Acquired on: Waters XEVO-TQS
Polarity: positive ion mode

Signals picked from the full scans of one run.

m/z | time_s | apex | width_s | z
150.011 | 101 | 5.2e6 | 57 | -
300.171 | 101 | 4.8e6 | 8 | -
149.819 | 101 | 4.8e6 | 65 | -
113.701 | 101 | 4.5e6 | 77 | -
149.627 | 101 | 4.1e6 | 77 | -
112.356 | 101 | 3.3e6 | 10 | -
112.036 | 101 | 3.3e6 | 27 | -
139.061 | 101 | 3.3e6 | 16 | -
141.942 | 101 | 3.3e6 | 37 | -
139.125 | 101 | 3.3e6 | 16 | -
109.154 | 101 | 3.2e6 | 16 | -
182.222 | 101 | 3.0e6 | 53 | -
236.331 | 101 | 3.0e6 | 16 | -
138.676 | 101 | 2.7e6 | 18 | -
251.635 | 101 | 2.4e6 | 16 | -
181.774 | 101 | 2.2e6 | 24 | -
131.120 | 103 | 1.8e7 | 14 | -
131.248 | 103 | 1.8e7 | 16 | -
130.608 | 103 | 1.6e7 | 12 | -
131.184 | 103 | 1.6e7 | 27 | -
195.029 | 103 | 9.0e6 | 14 | -
195.285 | 103 | 8.7e6 | 12 | -
195.349 | 103 | 8.7e6 | 10 | -
194.901 | 103 | 8.2e6 | 16 | -
194.965 | 103 | 8.0e6 | 14 | -
194.709 | 103 | 7.5e6 | 10 | -
194.773 | 103 | 6.3e6 | 12 | -
195.413 | 103 | 5.5e6 | 14 | -
194.645 | 103 | 5.5e6 | 20 | -
194.581 | 103 | 5.1e6 | 22 | -
138.997 | 103 | 4.2e6 | 45 | -
130.287 | 103 | 4.2e6 | 16 | -
128.942 | 103 | 3.8e6 | 204 | -
194.517 | 103 | 3.5e6 | 16 | -
176.843 | 103 | 3.4e6 | 22 | -
113.381 | 103 | 2.9e6 | 41 | -
83.602 | 103 | 2.3e6 | 27 | -
155.711 | 103 | 2.2e6 | 20 | -
222.628 | 103 | 2.2e6 | 16 | -
130.928 | 105 | 2.0e7 | 35 | -
131.312 | 105 | 1.6e7 | 29 | -
130.992 | 105 | 1.6e7 | 16 | -
131.056 | 105 | 1.6e7 | 18 | -
128.302 | 105 | 1.1e7 | 10 | -
128.174 | 105 | 9.5e6 | 41 | -
128.430 | 105 | 6.8e6 | 22 | -
128.814 | 105 | 4.6e6 | 126 | -
128.494 | 105 | 4.5e6 | 22 | -
129.007 | 105 | 4.4e6 | 126 | -
129.199 | 105 | 4.4e6 | 57 | -
88.277 | 105 | 3.5e6 | 41 | -
139.765 | 105 | 3.2e6 | 16 | -
330.009 | 105 | 3.0e6 | 16 | -
138.869 | 105 | 3.0e6 | 33 | -
97.819 | 105 | 2.8e6 | 12 | -
87.764 | 107 | 4.0e6 | 49 | -
236.139 | 107 | 4.0e6 | 124 | -
236.267 | 107 | 3.9e6 | 73 | -
96.986 | 107 | 2.6e6 | 16 | -
344.223 | 109 | 1.9e7 | 10 | -
343.903 | 109 | 1.6e7 | 8 | -
87.124 | 109 | 1.2e7 | 18 | -
87.188 | 109 | 1.1e7 | 20 | -
86.676 | 109 | 1.1e7 | 18 | -
326.936 | 109 | 1.1e7 | 10 | -
86.868 | 109 | 1.1e7 | 20 | -
327.576 | 109 | 8.4e6 | 12 | -
327.896 | 109 | 5.6e6 | 18 | -
328.152 | 109 | 5.2e6 | 18 | -
327.960 | 109 | 4.8e6 | 31 | -
327.768 | 109 | 4.5e6 | 29 | -
328.024 | 109 | 4.3e6 | 35 | -
327.640 | 109 | 4.2e6 | 8 | -
328.088 | 109 | 3.9e6 | 31 | -
138.933 | 109 | 2.8e6 | 20 | -
85.715 | 109 | 2.6e6 | 22 | -
86.996 | 111 | 1.0e7 | 16 | -
251.955 | 111 | 2.7e6 | 16 | -
125.548 | 111 | 2.3e6 | 18 | -
126.317 | 113 | 6.3e6 | 39 | -
181.966 | 113 | 3.6e6 | 33 | -
170.695 | 113 | 3.0e6 | 22 | -
151.036 | 113 | 2.9e6 | 33 | -
296.201 | 113 | 2.9e6 | 14 | -
152.765 | 113 | 2.9e6 | 18 | -
150.972 | 113 | 2.4e6 | 18 | -
127.662 | 115 | 5.3e6 | 59 | -
147.386 | 115 | 4.9e6 | 108 | -
97.947 | 115 | 4.3e6 | 49 | -
69.128 | 115 | 2.9e6 | 12 | -
100.637 | 115 | 2.6e6 | 18 | -
178.764 | 115 | 2.5e6 | 14 | -
141.750 | 115 | 2.3e6 | 16 | -
69.896 | 115 | 2.0e6 | 18 | -
388.402 | 117 | 2.0e7 | 6 | -
387.954 | 117 | 1.9e7 | 6 | -
87.060 | 117 | 1.2e7 | 16 | -
86.740 | 117 | 1.1e7 | 20 | -
86.804 | 117 | 1.1e7 | 22 | -
86.932 | 117 | 9.4e6 | 53 | -
87.252 | 117 | 7.9e6 | 57 | -
87.316 | 117 | 7.7e6 | 22 | -
86.612 | 117 | 7.5e6 | 59 | -
85.267 | 117 | 7.0e6 | 18 | -
84.690 | 117 | 6.9e6 | 37 | -
84.754 | 117 | 6.9e6 | 24 | -
85.010 | 117 | 6.2e6 | 55 | -
84.818 | 117 | 5.4e6 | 22 | -
85.203 | 117 | 4.9e6 | 59 | -
84.562 | 117 | 4.9e6 | 31 | -
295.945 | 117 | 3.4e6 | 12 | -
192.019 | 119 | 7.6e6 | 6 | -
112.932 | 119 | 7.5e6 | 16 | -
112.804 | 119 | 6.9e6 | 18 | -
112.868 | 119 | 6.4e6 | 10 | -
192.404 | 119 | 6.3e6 | 12 | -
112.356 | 119 | 6.2e6 | 10 | -
84.882 | 119 | 6.2e6 | 33 | -
112.228 | 119 | 5.9e6 | 33 | -
84.946 | 119 | 5.8e6 | 47 | -
191.891 | 119 | 5.8e6 | 8 | -
111.908 | 119 | 5.1e6 | 24 | -
85.139 | 119 | 4.9e6 | 53 | -
112.740 | 119 | 4.3e6 | 49 | -
145.977 | 119 | 3.6e6 | 65 | -
220.835 | 119 | 3.5e6 | 67 | -
280.450 | 119 | 3.5e6 | 16 | -
146.361 | 119 | 3.3e6 | 86 | -
112.612 | 119 | 3.2e6 | 29 | -
171.400 | 119 | 3.1e6 | 12 | -
146.041 | 119 | 3.0e6 | 82 | -
160.577 | 119 | 2.8e6 | 16 | -
238.893 | 119 | 2.5e6 | 14 | -
169.158 | 119 | 2.2e6 | 24 | -
145.400 | 121 | 7.7e6 | 73 | -
113.125 | 121 | 5.5e6 | 12 | -
117.671 | 121 | 2.7e6 | 59 | -
111.203 | 123 | 1.8e7 | 20 | -
112.164 | 123 | 7.9e6 | 12 | -
111.972 | 123 | 6.1e6 | 33 | -
145.465 | 123 | 3.7e6 | 114 | -
145.657 | 123 | 3.3e6 | 10 | -
139.893 | 123 | 2.8e6 | 31 | -
174.281 | 123 | 2.7e6 | 12 | -
109.282 | 123 | 2.6e6 | 29 | -
223.333 | 123 | 2.2e6 | 12 | -
146.169 | 123 | 2.2e6 | 18 | -
130.672 | 125 | 1.2e7 | 24 | -
127.790 | 125 | 7.3e6 | 63 | -
127.726 | 125 | 7.2e6 | 16 | -
220.771 | 125 | 3.8e6 | 61 | -
174.089 | 125 | 3.4e6 | 16 | -
109.090 | 125 | 3.2e6 | 24 | -
139.061 | 125 | 3.2e6 | 18 | -
296.009 | 125 | 2.7e6 | 20 | -
194.453 | 125 | 2.5e6 | 27 | -
199.319 | 125 | 2.4e6 | 20 | -
128.110 | 127 | 1.1e7 | 33 | -
128.238 | 127 | 1.0e7 | 14 | -
127.982 | 127 | 9.5e6 | 39 | -
127.918 | 127 | 9.5e6 | 14 | -
128.046 | 127 | 8.4e6 | 37 | -
127.854 | 127 | 7.6e6 | 37 | -
126.253 | 127 | 7.3e6 | 47 | -
127.598 | 127 | 5.6e6 | 37 | -
111.844 | 127 | 5.5e6 | 59 | -
126.893 | 127 | 4.0e6 | 16 | -
235.499 | 127 | 3.9e6 | 69 | -
128.494 | 127 | 3.6e6 | 12 | -
154.750 | 127 | 3.3e6 | 33 | -
124.204 | 127 | 3.1e6 | 29 | -
145.913 | 127 | 2.9e6 | 88 | -
152.829 | 129 | 2.6e6 | 18 | -
148.794 | 132 | 9.7e6 | 8 | -
148.987 | 132 | 9.3e6 | 10 | -
148.923 | 132 | 9.1e6 | 10 | -
148.859 | 132 | 9.1e6 | 12 | -
149.115 | 132 | 9.0e6 | 8 | -
149.243 | 132 | 8.1e6 | 10 | -
148.730 | 132 | 8.1e6 | 14 | -
149.051 | 132 | 7.7e6 | 10 | -
149.179 | 132 | 6.9e6 | 10 | -
148.538 | 132 | 6.7e6 | 16 | -
148.666 | 132 | 6.6e6 | 12 | -
148.602 | 132 | 6.2e6 | 12 | -
149.307 | 132 | 5.4e6 | 10 | -
223.204 | 132 | 4.6e6 | 39 | -
148.474 | 132 | 3.9e6 | 8 | -
193.748 | 132 | 3.7e6 | 151 | -
223.012 | 132 | 3.4e6 | 92 | -
223.140 | 132 | 2.9e6 | 71 | -
101.341 | 132 | 2.9e6 | 55 | -
224.485 | 132 | 2.7e6 | 10 | -
181.902 | 132 | 2.6e6 | 14 | -
145.721 | 132 | 2.1e6 | 22 | -
111.011 | 134 | 2.2e7 | 14 | -
111.075 | 134 | 2.2e7 | 22 | -
110.947 | 134 | 2.0e7 | 12 | -
111.139 | 134 | 1.9e7 | 20 | -
110.883 | 134 | 1.8e7 | 16 | -
